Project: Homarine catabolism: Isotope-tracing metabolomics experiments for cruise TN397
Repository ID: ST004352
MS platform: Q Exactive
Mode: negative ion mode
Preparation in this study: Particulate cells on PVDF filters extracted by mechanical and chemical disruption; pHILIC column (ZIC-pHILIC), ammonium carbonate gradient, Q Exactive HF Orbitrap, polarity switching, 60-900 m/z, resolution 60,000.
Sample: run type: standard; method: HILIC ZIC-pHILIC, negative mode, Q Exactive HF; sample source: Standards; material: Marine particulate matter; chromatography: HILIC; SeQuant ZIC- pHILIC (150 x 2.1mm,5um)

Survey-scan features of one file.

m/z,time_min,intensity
112.0142,7.47,5.2e4
76.9868,7.48,2.5e5
133.0398,7.50,1.1e5
190.0730,7.50,8.9e4
73.0157,7.50,7.8e4
114.9351,7.50,6.6e4
100.0029,7.50,4.9e4
157.0115,7.51,4.9e4
136.9904,7.53,7.4e4
85.0396,7.53,6.8e4
123.0189,7.53,5.8e4
133.0591,7.53,5.8e4
239.1066,7.53,5.5e4
337.9067,7.53,4.6e4
157.0053,7.54,1.5e5
386.0803,7.54,6.5e4
176.9833,7.56,7.9e4
61.0369,7.56,7.7e4
82.9598,7.56,5.8e4
119.0353,7.56,4.6e4
156.0006,7.57,1.4e5
61.0272,7.57,1.0e5
202.0731,7.57,8.5e4
137.0460,7.57,7.5e4
84.0273,7.57,7.5e4
210.0786,7.57,6.2e4
62.0120,7.57,5.9e4
109.0508,7.57,5.9e4
366.0901,7.59,9.4e4
66.0085,7.60,2.9e5
76.9868,7.60,2.5e5
160.0621,7.60,9.1e4
160.0509,7.60,8.8e4
164.0459,7.60,5.3e4
191.0932,7.60,4.5e4
123.0554,7.62,3.1e5
93.0083,7.62,2.1e5
89.0134,7.62,1.4e5
149.0460,7.62,1.3e5
162.0778,7.62,9.9e4
165.0775,7.62,8.7e4
108.0386,7.62,7.2e4
184.0622,7.62,7.2e4
94.0400,7.62,7.0e4
71.0127,7.62,6.1e4
150.0301,7.62,5.2e4
96.9763,7.63,5.0e5
124.0506,7.63,3.0e5
328.9676,7.63,1.5e5
79.9562,7.63,1.3e5
121.0396,7.63,1.1e5
138.0300,7.63,7.3e4
94.9307,7.63,6.5e4
174.0778,7.63,6.3e4
123.0190,7.63,6.0e4
154.8994,7.63,4.7e4
249.1775,7.63,4.6e4
226.9388,7.63,4.4e4
204.0887,7.63,4.3e4
116.0343,7.63,4.3e4
104.0243,7.65,1.1e5
79.0290,7.65,7.7e4
76.0028,7.65,7.5e4
200.0938,7.65,6.5e4
248.7664,7.65,6.3e4
139.0504,7.65,6.1e4
122.0714,7.65,5.4e4
211.9122,7.65,4.8e4
115.0291,7.65,4.6e4
61.0110,7.65,4.6e4
102.0549,7.66,2.2e5
114.9352,7.66,5.7e4
120.0192,7.68,6.1e4
228.0697,7.68,6.0e4
112.0394,7.68,5.3e4
225.0891,7.68,5.2e4
130.0864,7.71,4.5e4
61.0022,7.72,1.6e5
164.0823,7.75,5.8e4
154.9466,7.77,1.9e5
174.9542,7.77,5.3e4
173.9569,7.78,6.0e4
112.0506,7.78,4.7e4
232.9248,7.78,4.3e4
121.0397,7.80,1.1e5
92.0324,7.80,8.3e4
142.0401,7.80,5.1e4
123.0190,7.80,5.0e4
129.0548,7.80,4.6e4
368.0418,7.83,1.8e5
61.0368,7.83,5.9e4
109.0510,7.84,4.6e4
156.0559,7.84,4.1e4
103.0389,7.84,4.1e4
117.9277,7.89,5.0e4
174.0666,7.89,4.4e4
150.0300,7.90,4.1e4
213.0737,7.92,1.1e5
110.0237,7.92,5.6e4
94.9307,7.92,5.4e4
211.9122,7.92,4.7e4
102.0549,7.94,2.4e5
308.9683,7.94,7.4e4
128.0344,7.95,1.4e5
105.0183,7.95,6.2e4
109.0509,7.95,5.8e4
82.9598,7.95,5.6e4
115.0503,7.95,5.2e4
84.0273,7.95,4.9e4
129.0296,7.95,4.4e4
116.0707,7.96,2.6e5
151.0254,7.96,1.4e5
136.8908,7.96,1.0e5
246.0573,7.96,9.0e4
248.7665,7.96,4.8e4
134.8937,7.98,3.6e5
208.9343,7.98,2.7e5
302.0664,7.98,1.4e5
257.9391,7.98,1.3e5
210.9315,7.98,1.0e5
300.9797,7.98,4.7e4
98.9657,7.99,2.6e5
304.0635,7.99,6.2e4
178.0715,8.01,3.5e5
268.0950,8.01,5.3e4
267.0864,8.02,5.1e4
210.0783,8.02,4.1e4
150.0413,8.04,5.0e4
114.9352,8.06,6.2e4
383.1688,8.06,5.2e4
61.0109,8.06,4.8e4
477.1779,8.07,7.1e4
117.0448,8.10,4.1e4
61.0019,8.12,1.9e5
275.1042,8.12,7.1e4
533.1872,8.12,5.0e4
215.0095,8.12,4.8e4
146.0526,8.13,1.4e5
107.0240,8.15,2.6e5
97.0396,8.15,2.6e5
122.0349,8.15,2.4e5
76.9868,8.15,2.4e5
163.0061,8.15,8.7e4
140.0457,8.15,8.7e4
202.0731,8.15,6.7e4
120.0193,8.15,6.6e4
295.1202,8.15,6.5e4
123.0666,8.15,6.5e4
76.0028,8.15,6.1e4
138.0300,8.15,6.1e4
174.0779,8.15,5.6e4
68.0242,8.15,5.1e4
87.0440,8.16,4.0e5
71.0127,8.16,2.7e5
128.0343,8.16,1.5e5
85.0396,8.16,5.4e4
216.0890,8.18,6.6e4
129.0548,8.18,4.8e4
61.0025,8.21,2.4e5
78.9657,8.21,9.8e4
448.1402,8.21,7.5e4
78.9178,8.21,5.1e4
79.0289,8.21,4.1e4
199.1701,8.22,4.6e4
94.9307,8.24,6.8e4
175.9993,8.25,9.1e4
155.0166,8.28,9.3e4
331.0254,8.28,5.2e4
79.9562,8.30,1.5e5
327.9835,8.30,1.5e5
100.0029,8.30,4.2e4
309.0436,8.31,2.3e5
108.0556,8.31,1.7e5
365.1060,8.31,1.0e5
127.0503,8.31,7.6e4
178.0616,8.31,6.7e4
184.0622,8.31,5.7e4
139.0505,8.31,5.6e4
133.0591,8.31,5.4e4
210.0784,8.31,4.8e4
135.0667,8.33,1.3e5
155.0168,8.33,8.2e4
151.0617,8.33,5.7e4
160.0621,8.33,4.6e4
114.9348,8.33,4.4e4
76.0028,8.34,9.9e4
104.0243,8.34,7.8e4
216.0889,8.34,6.3e4
93.0447,8.34,5.9e4
84.0272,8.34,4.7e4
122.0714,8.34,4.2e4
116.0344,8.37,4.8e4
112.9982,8.43,1.6e5
214.0802,8.43,1.4e5
114.9346,8.43,4.7e4
210.0592,8.45,2.1e5
215.0739,8.45,1.5e5
170.9962,8.45,1.3e5
68.0242,8.45,9.4e4
211.9117,8.45,8.7e4
